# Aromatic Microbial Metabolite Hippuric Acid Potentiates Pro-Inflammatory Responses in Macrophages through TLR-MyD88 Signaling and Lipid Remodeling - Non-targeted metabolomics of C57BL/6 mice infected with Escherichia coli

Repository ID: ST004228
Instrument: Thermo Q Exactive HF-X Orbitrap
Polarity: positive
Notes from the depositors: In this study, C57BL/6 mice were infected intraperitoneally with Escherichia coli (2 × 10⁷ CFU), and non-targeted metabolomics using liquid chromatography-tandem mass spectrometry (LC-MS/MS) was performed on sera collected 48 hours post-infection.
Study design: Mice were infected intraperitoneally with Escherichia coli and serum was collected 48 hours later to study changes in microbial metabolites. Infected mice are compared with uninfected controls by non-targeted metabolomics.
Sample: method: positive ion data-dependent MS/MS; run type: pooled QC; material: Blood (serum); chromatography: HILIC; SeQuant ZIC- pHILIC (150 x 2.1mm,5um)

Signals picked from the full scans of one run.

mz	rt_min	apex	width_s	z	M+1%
189.1239	2.82	1.0e6	3	-	-
231.0440	2.82	8.9e5	5	-	-
190.0868	2.82	8.3e5	5	-	-
360.2749	2.82	8.1e5	4	-	-
229.0977	2.82	7.7e5	3	-	-
205.0977	2.82	7.0e5	5	-	-
130.0503	2.82	6.7e5	6	-	-
704.5794	2.82	6.1e5	14	-	-
223.1697	2.82	5.1e5	10	-	-
225.1239	2.82	4.5e5	8	-	-
168.0755	2.82	4.2e5	3	-	-
93.0702	2.82	4.2e5	14	-	-
139.1121	2.82	3.8e5	50	-	-
744.5075	2.82	3.2e5	10	-	-
548.3622	2.82	3.1e5	21	-	-
231.1346	2.83	3.1e6	5	-	-
204.1236	2.83	1.5e6	7	-	-
243.1077	2.83	1.4e6	4	-	-
246.1877	2.83	7.4e5	8	-	-
209.1024	2.83	6.0e5	3	-	-
548.2031	2.83	5.6e5	6	-	-
286.2019	2.83	5.6e5	6	-	-
106.0654	2.83	5.4e5	10	-	-
277.1189	2.83	5.0e5	3	-	-
329.0057	2.83	4.6e5	178	-	-
86.0967	2.83	4.4e5	33	-	-
274.2018	2.83	4.1e5	8	-	-
208.0974	2.83	3.4e5	9	-	-
118.0866	2.84	6.2e6	4	-	-
124.0397	2.84	4.9e6	4	-	-
125.0713	2.84	1.7e6	5	-	-
243.0982	2.84	1.1e6	5	-	-
332.2438	2.84	6.5e5	6	-	-
543.0386	2.84	4.9e5	10	-	-
159.1496	2.84	4.8e5	132	-	-
207.1750	2.84	4.4e5	9	-	-
228.1964	2.84	3.8e5	10	-	-
135.1019	2.86	5.9e6	22	-	-
116.0710	2.86	2.5e6	6	-	-
154.0979	2.86	2.0e6	5	-	-
304.1331	2.86	2.0e6	5	-	-
496.3191	2.86	8.8e5	19	-	-
237.1854	2.86	5.3e5	6	-	-
126.0666	2.86	3.9e5	6	-	-
167.0742	2.86	3.2e5	5	-	-
269.1388	2.86	3.0e5	6	-	-
169.0612	2.87	4.2e6	8	-	-
530.2944	2.87	8.8e5	7	-	-
226.1442	2.87	4.7e5	7	-	-
98.0603	2.87	4.2e5	8	-	-
195.0770	2.87	3.7e5	5	-	-
222.0799	2.87	3.5e5	4	-	-
261.1450	2.87	3.4e5	8	-	-
253.1552	2.87	3.3e5	20	-	-
294.1917	2.87	3.2e5	18	-	-
276.1084	2.87	3.2e5	4	-	-
140.0710	2.87	3.1e5	4	-	-
263.1031	2.89	7.9e5	7	-	-
520.3637	2.89	4.7e5	5	-	-
202.1762	2.90	1.5e6	5	-	-
158.0816	2.90	1.2e6	9	-	-
248.1684	2.90	8.3e5	8	-	-
109.0321	2.93	6.6e5	7	-	-
496.3239	2.93	6.5e5	15	-	-
214.9713	2.93	3.0e5	17	-	-
322.1613	2.94	8.1e5	7	-	-
366.1681	2.94	5.4e5	8	-	-
119.0899	2.94	4.6e5	36	-	-
260.1861	2.96	7.3e6	9	1	12
206.0816	2.96	1.8e6	8	-	-
297.1450	2.96	1.4e6	9	1	20
278.1504	2.96	1.1e6	8	-	-
264.2690	2.96	6.4e5	11	-	-
168.1234	2.97	4.5e6	8	-	-
233.0925	2.97	1.6e6	8	1	11
381.2599	2.97	3.9e5	17	-	-
195.1232	2.99	6.3e6	32	-	-
250.0939	2.99	9.1e5	8	-	-
251.1395	2.99	8.6e5	8	-	-
496.3621	3.00	6.3e5	12	-	-
380.2566	3.01	1.8e6	19	-	-
149.0237	3.03	7.2e6	9	-	-
212.1032	3.03	4.7e6	4	-	-
142.0866	3.03	3.5e6	5	1	7
151.0618	3.03	8.7e5	10	-	-
160.0972	3.03	7.8e5	11	-	-
262.1767	3.03	6.6e5	10	-	-
520.3179	3.03	3.5e5	9	-	-
217.1188	3.04	2.0e6	10	1	9
112.0760	3.06	3.3e5	26	-	-
314.3421	3.07	9.1e5	24	-	-
382.2722	3.07	5.3e5	32	-	-
213.1067	3.07	4.3e5	13	-	-
258.1704	3.07	3.1e5	15	-	-
141.1138	3.08	3.1e6	18	-	-
146.0604	3.08	7.5e5	9	-	-
231.1441	3.08	6.0e5	37	-	-
302.1240	3.08	5.1e5	9	-	-
112.0873	3.08	4.1e5	113	-	-
168.1234	3.10	4.5e6	8	-	-
192.0660	3.10	1.2e6	9	-	-
436.1609	3.10	5.0e5	10	-	-
237.1239	3.10	4.9e5	7	-	-
151.0969	3.11	7.1e6	83	-	-
220.1185	3.13	5.7e6	3	-	-
190.1079	3.13	1.8e6	118	-	-
332.2801	3.13	3.0e5	41	-	-
72.0810	3.17	3.6e5	73	-	-
55.1484	3.18	1.2e6	14	-	-
135.1019	3.21	6.0e6	20	-	-
168.1235	3.21	4.8e6	11	-	-
132.0659	3.21	9.8e5	16	-	-
304.2123	3.21	4.3e5	16	-	-
118.0866	3.23	7.4e6	34	-	-
136.0761	3.23	5.1e5	14	-	-
246.1705	3.24	5.0e6	15	-	-
171.1496	3.27	2.6e6	9	-	-
224.0922	3.27	1.2e6	13	1	13
90.0553	3.27	4.5e5	22	-	-
326.3786	3.27	4.1e5	29	-	-
269.1501	3.28	8.3e5	14	-	-
247.1738	3.28	6.5e5	14	-	-
220.1245	3.28	3.8e5	14	-	-
246.1149	3.28	3.1e5	20	-	-
265.1763	3.30	2.1e6	20	1	11
184.0973	3.30	9.9e5	18	-	-
55.0288	3.30	5.3e5	20	-	-
240.0719	3.30	3.2e5	14	-	-
135.1019	3.31	6.3e6	9	-	-
141.1138	3.31	3.9e6	20	-	-
324.2175	3.31	8.1e5	117	-	-
377.2096	3.31	7.2e5	10	-	-
55.0292	3.31	4.4e5	20	-	-
332.1516	3.31	3.8e5	9	-	-
168.0694	3.31	3.1e5	107	-	-
194.0851	3.33	6.1e6	49	-	-
171.1132	3.33	4.6e6	34	-	-
242.1003	3.33	8.7e5	17	-	-
113.0349	3.35	1.6e6	13	-	-
213.0907	3.35	5.2e5	15	-	-
222.1225	3.35	4.3e5	21	-	-
220.1132	3.35	4.2e5	19	-	-
168.0329	3.35	3.8e5	15	-	-
126.0223	3.35	3.6e5	13	-	-
171.1496	3.37	4.4e6	6	-	-
74.0966	3.38	7.5e6	5	-	-
149.0237	3.40	7.3e6	19	-	-
137.0462	3.40	5.8e5	15	-	-
173.0674	3.41	9.0e5	13	-	-
363.1939	3.41	3.5e5	20	-	-
250.1515	3.43	5.4e5	14	-	-
280.1548	3.45	4.1e5	19	-	-
154.0615	3.50	6.1e5	10	-	-
212.1030	3.50	5.5e5	4	-	-
195.1233	3.51	6.0e6	22	-	-
217.1076	3.51	3.2e6	128	-	-
286.1039	3.51	5.3e5	13	-	-
112.0509	3.51	3.8e5	14	-	-
153.0663	3.53	6.4e6	26	-	-
171.1496	3.54	6.2e6	21	1	8
212.1029	3.54	6.0e5	9	-	-
113.1077	3.55	5.2e6	7	-	-
285.2007	3.55	4.0e5	84	-	-
283.1043	3.55	3.4e5	17	-	-
141.1139	3.58	3.8e6	14	-	-
151.0619	3.58	8.8e5	14	-	-
240.1024	3.60	1.0e6	17	-	-
168.1235	3.63	4.7e6	36	-	-
171.0769	3.63	2.7e6	26	1	9
150.1129	3.63	4.1e5	21	-	-
160.1337	3.64	7.1e5	49	-	-
146.0816	3.72	9.8e5	25	-	-
212.1027	3.72	5.1e5	30	-	-
245.1501	3.72	4.0e5	50	-	-
132.0659	3.75	3.7e6	5	-	-
194.0851	3.77	5.4e6	11	-	-
177.1239	3.80	4.6e5	12	-	-
141.1139	3.81	4.1e6	9	-	-
139.0428	3.81	7.0e5	18	-	-
428.2764	3.81	4.0e5	118	-	-
377.1462	3.81	3.8e5	20	-	-
132.0659	3.83	4.8e6	10	1	5
85.0287	3.83	4.0e5	23	-	-
245.0959	3.83	4.0e5	11	-	-
195.1232	3.84	5.6e6	6	-	-
114.0554	3.84	2.9e6	12	1	5
339.3457	3.84	3.4e5	122	-	-
58.0378	3.85	3.1e5	23	-	-
105.0743	3.88	3.0e5	106	-	-
118.0866	3.90	4.9e6	50	-	-
124.0873	3.90	3.2e5	24	-	-
139.0506	3.91	4.1e6	15	1	6
137.0462	3.91	7.8e5	16	-	-
251.0780	3.91	6.5e5	14	-	-
166.1079	3.92	3.5e5	17	-	-
104.0709	3.94	6.5e6	80	-	-
194.0851	3.94	6.0e6	12	-	-
74.0967	3.94	5.7e6	20	-	-
113.1077	3.94	5.0e6	70	-	-
257.1137	3.94	5.0e5	18	-	-
220.1186	3.95	7.4e6	17	-	-
195.1233	3.95	5.9e6	63	-	-
171.1133	3.95	5.2e6	49	-	-
141.1139	3.95	4.4e6	20	-	-
111.0556	3.95	4.0e5	90	-	-
213.0990	3.97	2.5e6	108	-	-
284.1974	3.97	2.5e6	101	-	-
194.1394	3.97	3.3e5	17	-	-
214.0914	3.98	1.4e6	111	-	-
195.0885	3.98	4.6e5	96	-	-
313.1763	3.98	3.6e5	113	-	-
236.1135	3.98	3.4e5	106	-	-
383.4003	3.98	3.0e5	118	-	-
268.1046	4.00	3.2e6	16	1	11
215.1396	4.00	5.9e5	10	-	-
257.1535	4.01	9.7e5	80	-	-
196.0809	4.01	3.0e5	95	-	-
53.0231	4.02	3.3e5	109	-	-
168.1236	4.04	4.6e6	50	-	-
258.1091	4.07	4.9e5	16	-	-
212.1032	4.07	3.6e5	21	-	-
207.1346	4.10	9.8e5	14	-	-
122.0815	4.10	9.4e5	95	-	-
136.0622	4.10	6.4e5	17	-	-
149.0238	4.11	7.7e6	47	-	-
162.0766	4.11	4.6e6	15	1	6
112.0509	4.11	9.1e5	18	-	-
186.0767	4.13	8.1e5	16	-	-
135.1020	4.15	6.5e6	49	-	-
115.0753	4.17	3.9e5	8	-	-
141.0663	4.18	5.9e6	6	-	-
258.1706	4.20	2.5e6	16	1	15
270.3161	4.20	3.0e5	33	-	-
303.2325	4.21	3.6e5	11	-	-
227.1257	4.22	7.5e6	5	-	-
141.1139	4.24	4.3e6	8	1	7
114.0639	4.24	1.2e6	4	-	-
210.1342	4.24	8.1e5	25	-	-
136.0486	4.24	7.3e5	20	-	-
76.0396	4.24	3.2e5	19	-	-
151.0970	4.25	6.8e6	6	-	-
194.0852	4.25	5.1e6	6	-	-
139.1234	4.25	4.8e6	4	-	-
226.1114	4.25	3.3e5	21	-	-
115.0636	4.27	2.4e6	17	1	5
142.0696	4.27	4.4e5	10	-	-
74.0967	4.28	5.1e6	36	-	-
114.0625	4.30	5.9e5	6	-	-
181.0534	4.31	1.2e6	23	-	-
95.0607	4.31	1.1e6	25	-	-
715.4739	4.31	9.8e5	15	-	-
194.0488	4.31	8.2e5	26	-	-
325.1546	4.31	7.9e5	19	-	-
114.0714	4.31	3.7e5	9	-	-
473.1929	4.31	3.2e5	13	-	-
114.0764	4.32	8.7e5	15	-	-
146.1180	4.32	8.2e5	31	-	-
114.0559	4.32	6.3e5	16	-	-
743.5051	4.32	3.8e5	13	-	-
345.0876	4.32	3.7e5	21	-	-
171.1133	4.34	5.1e6	7	-	-
118.0502	4.34	9.1e5	19	-	-
238.1463	4.34	6.2e5	12	-	-
114.0596	4.34	5.1e5	13	-	-
114.0737	4.34	3.6e5	14	-	-
194.0851	4.35	4.6e6	3	-	-
317.1002	4.35	6.1e5	18	-	-
139.1234	4.37	5.1e6	9	-	-
141.1139	4.37	4.4e6	11	-	-
209.1185	4.37	3.9e5	13	-	-
242.1141	4.37	3.6e5	21	-	-
137.0271	4.37	3.1e5	11	-	-
210.1150	4.38	1.7e6	12	-	-
126.0666	4.38	1.3e6	20	-	-
101.0408	4.38	4.3e5	12	-	-
276.1812	4.38	3.3e5	31	-	-
382.2058	4.38	3.1e5	10	-	-
194.0852	4.40	4.5e6	15	-	-
118.0866	4.40	3.4e6	39	-	-
154.1078	4.40	2.3e6	5	-	-
243.1835	4.40	4.0e5	15	2	40
114.0690	4.41	1.1e6	8	1	15
114.0697	4.41	6.7e5	5	-	-
282.1725	4.42	5.9e6	16	1	14
171.1133	4.42	4.7e6	4	-	-
281.1761	4.42	1.2e6	16	1	9
101.0601	4.44	3.7e6	6	-	-
138.0554	4.44	1.6e6	26	1	8
426.2320	4.44	8.2e5	14	1	20
253.1447	4.44	7.4e5	16	-	-
254.1411	4.45	3.2e6	16	1	12
237.1146	4.45	2.0e6	15	-	-
425.2357	4.45	4.4e5	14	-	-
116.1074	4.47	1.6e6	63	-	-
394.2000	4.47	3.4e5	15	-	-
182.1393	4.48	4.3e6	6	-	-
236.1182	4.48	4.8e5	17	-	-
259.0965	4.50	5.8e5	15	-	-
141.1138	4.51	4.3e6	3	-	-
326.2043	4.51	5.4e5	17	-	-
151.0969	4.54	6.7e6	16	-	-
159.0633	4.54	9.9e5	17	-	-
280.1569	4.54	4.9e5	22	-	-
297.1710	4.54	3.5e5	14	-	-
281.1409	4.55	5.5e6	14	-	-
325.2024	4.55	4.0e6	17	-	-
303.1228	4.55	1.9e6	13	-	-
470.2584	4.55	1.5e6	17	1	18
298.1674	4.55	1.4e6	14	-	-
569.3445	4.55	6.1e5	15	-	-
171.1133	4.56	5.2e6	13	-	-
158.1181	4.56	2.8e6	25	1	8
469.2622	4.56	7.5e5	17	-	-
546.3564	4.56	6.6e5	17	-	-
263.1303	4.56	6.5e5	14	-	-
545.3445	4.56	6.3e5	20	-	-
252.1256	4.56	5.3e5	19	-	-
425.2004	4.56	4.3e5	13	-	-
447.1825	4.56	3.7e5	10	-	-
154.1078	4.58	7.3e6	12	-	-
119.0707	4.58	5.7e6	15	-	-
239.1066	4.58	1.6e6	32	-	-
384.2044	4.58	4.8e5	15	-	-
302.1264	4.58	4.7e5	14	-	-
104.0709	4.59	6.0e6	25	-	-
83.0494	4.59	3.0e6	16	1	7
112.0761	4.59	3.5e5	25	-	-
312.1830	4.59	3.0e5	28	-	-
151.0970	4.61	6.6e6	6	-	-
101.0601	4.61	5.7e6	14	1	5
182.1393	4.61	4.3e6	11	-	-
280.1445	4.61	1.2e6	14	1	11
160.0973	4.61	8.7e5	17	-	-
286.1129	4.61	3.0e5	22	-	-
135.1020	4.62	6.7e6	40	-	-
61.0400	4.62	5.8e6	4	-	-
139.1234	4.62	5.0e6	38	-	-
71.0494	4.62	1.5e6	16	-	-
155.1112	4.62	3.6e5	16	-	-
55.1480	4.62	3.3e5	14	-	-
104.0710	4.64	6.0e6	14	-	-
542.3239	4.64	6.2e5	14	1	27
194.0852	4.65	3.3e6	7	-	-
166.0729	4.65	2.4e6	15	1	8
130.0867	4.65	7.4e5	11	-	-
518.3233	4.65	6.8e5	15	1	28
149.0238	4.66	7.7e6	15	-	-
498.3472	4.66	5.4e5	14	-	-
430.1727	4.66	4.4e5	21	-	-
258.0817	4.66	4.0e5	17	-	-
151.0970	4.69	6.2e6	11	-	-
111.0557	4.69	3.1e5	4	-	-
171.1134	4.71	5.2e6	5	-	-
85.1325	4.71	7.7e5	4	-	-
217.1077	4.72	3.0e6	24	-	-
130.0503	4.72	2.3e6	15	1	5
219.1426	4.72	1.7e6	27	-	-
197.1139	4.72	1.0e6	7	-	-
85.0287	4.72	3.1e5	29	-	-
76.0760	4.73	1.0e6	4	-	-
113.0349	4.73	4.0e5	17	-	-
190.0828	4.76	3.9e5	22	-	-
111.0556	4.76	3.0e5	6	-	-
85.1325	4.78	3.5e6	4	-	-
340.2145	4.79	4.0e5	28	-	-
229.1553	4.81	4.8e6	36	1	12
62.0370	4.86	2.7e6	7	-	-
76.0759	4.90	4.7e6	7	-	-
121.0618	4.91	4.8e5	9	-	-
137.0461	4.93	6.5e6	5	-	-
62.0432	4.93	4.6e6	3	-	-
78.0665	4.93	4.5e5	21	-	-
122.0757	4.96	2.9e6	19	-	-
339.1416	4.96	4.7e5	22	-	-
74.0967	4.97	3.4e6	20	-	-
62.0370	4.98	3.2e6	16	-	-
121.0750	4.98	1.0e6	11	-	-
122.0694	5.00	1.8e6	23	-	-
226.0827	5.00	1.6e6	22	1	13
149.0238	5.01	5.5e6	6	-	-
240.1810	5.01	1.7e6	18	-	-
123.0766	5.03	5.1e5	23	-	-
121.0741	5.05	1.7e6	4	-	-
121.0754	5.05	1.2e6	4	-	-
166.0868	5.07	3.4e6	4	-	-
121.0693	5.08	5.1e5	3	-	-
121.0763	5.08	4.0e5	13	-	-
121.0616	5.10	3.2e5	8	-	-
196.1549	5.11	2.5e6	8	-	-
159.0282	5.13	9.6e5	20	-	-
61.0438	5.14	8.8e5	11	-	-
121.0747	5.14	5.8e5	13	-	-
240.1096	5.14	5.5e5	18	-	-
250.1053	5.14	4.9e5	18	-	-
195.1233	5.15	6.1e6	13	-	-
104.0709	5.15	3.8e6	8	-	-
196.1549	5.15	2.7e6	6	1	9
182.1042	5.15	2.3e6	18	1	9
61.0413	5.15	8.3e5	7	-	-
61.0442	5.15	6.1e5	7	-	-
